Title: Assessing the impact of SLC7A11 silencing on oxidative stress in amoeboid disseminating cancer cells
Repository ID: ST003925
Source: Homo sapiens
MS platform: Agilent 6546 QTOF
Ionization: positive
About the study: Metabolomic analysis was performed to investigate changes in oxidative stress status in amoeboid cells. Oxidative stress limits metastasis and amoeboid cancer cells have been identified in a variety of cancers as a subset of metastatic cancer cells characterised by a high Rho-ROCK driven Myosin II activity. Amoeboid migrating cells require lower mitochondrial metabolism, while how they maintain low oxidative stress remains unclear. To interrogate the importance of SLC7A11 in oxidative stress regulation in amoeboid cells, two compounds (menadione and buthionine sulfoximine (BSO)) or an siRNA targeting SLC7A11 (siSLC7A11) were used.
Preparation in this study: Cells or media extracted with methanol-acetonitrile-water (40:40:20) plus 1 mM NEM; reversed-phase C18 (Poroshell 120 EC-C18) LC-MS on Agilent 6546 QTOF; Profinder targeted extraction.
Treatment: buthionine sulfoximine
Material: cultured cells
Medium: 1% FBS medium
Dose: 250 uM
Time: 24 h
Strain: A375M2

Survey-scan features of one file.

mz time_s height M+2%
348.323 988 7.2e3 -
522.352 988 6.7e3 -
113.059 988 6.0e3 -
329.314 989 1.8e4 -
278.181 989 6.4e3 -
320.293 989 5.8e3 -
532.432 989 4.4e3 -
339.153 990 2.4e4 -
277.178 990 1.5e4 -
268.262 990 7.2e3 -
262.143 990 5.7e3 -
368.325 991 1.5e4 -
309.129 991 1.2e4 -
544.334 991 5.4e3 -
1083.792 991 5.0e3 -
300.192 991 4.9e3 -
346.308 992 5.2e3 -
258.278 993 1.4e4 -
342.371 993 1.2e4 -
313.319 993 4.8e3 -
453.186 994 2.2e4 -
105.953 994 1.8e4 -
648.224 994 8.2e3 -
297.131 994 6.0e3 -
244.261 994 4.6e3 -
469.159 995 6.4e3 -
898.316 995 5.3e3 -
290.283 995 4.2e3 -
338.127 996 6.2e3 -
395.166 998 1.8e4 -
591.457 998 5.5e3 -
411.140 998 4.6e3 -
340.356 999 1.7e4 -
415.209 1001 1.2e4 -
309.129 1001 1.1e4 -
419.238 1001 8.4e3 -
316.319 1001 6.6e3 -
437.207 1002 8.6e3 -
435.212 1002 5.4e3 -
249.156 1003 6.9e3 -
409.144 1003 5.6e3 -
202.179 1003 4.9e3 -
311.145 1004 2.4e4 -
489.301 1004 1.0e4 -
664.195 1004 4.3e3 -
325.319 1004 4.3e3 -
785.270 1004 4.2e3 -
229.140 1004 4.2e3 -
342.371 1005 2.0e4 -
769.300 1005 1.2e4 14
204.038 1005 4.4e3 -
340.355 1006 2.4e4 -
287.084 1007 1.8e4 11
774.274 1007 9.7e3 -
447.124 1007 9.3e3 -
429.077 1007 8.2e3 -
451.058 1007 7.4e3 -
789.244 1007 6.2e3 -
172.168 1007 4.7e3 -
388.092 1008 1.8e4 15
898.318 1008 1.1e4 20
105.033 1008 8.4e3 -
899.320 1008 4.9e3 -
318.278 1008 4.4e3 -
268.273 1009 7.1e3 -
628.198 1009 4.3e3 -
104.950 1009 4.1e3 -
299.181 1010 1.1e4 -
264.897 1010 9.3e3 -
273.223 1010 5.2e3 -
348.324 1011 1.0e4 -
116.052 1011 5.4e3 -
354.343 1011 5.1e3 -
278.254 1011 5.1e3 -
271.089 1011 4.8e3 -
311.029 1012 4.9e3 -
149.022 1013 9.0e3 -
245.077 1013 5.5e3 -
338.260 1013 4.6e3 -
619.196 1013 4.4e3 -
198.939 1013 4.3e3 -
340.355 1014 2.4e4 -
350.985 1014 6.3e3 -
348.988 1015 6.3e3 -
445.180 1015 4.1e3 -
282.278 1016 1.3e4 -
293.173 1016 1.2e4 -
395.161 1016 1.0e4 -
346.308 1016 1.0e4 -
349.137 1016 8.5e3 -
420.161 1016 8.2e3 -
191.105 1016 7.2e3 -
397.174 1016 6.5e3 -
300.288 1016 6.4e3 -
153.054 1016 6.2e3 -
417.118 1016 6.0e3 -
491.121 1016 4.5e3 -
428.371 1016 4.3e3 -
1084.787 1017 9.0e3 23
643.342 1017 6.4e3 -
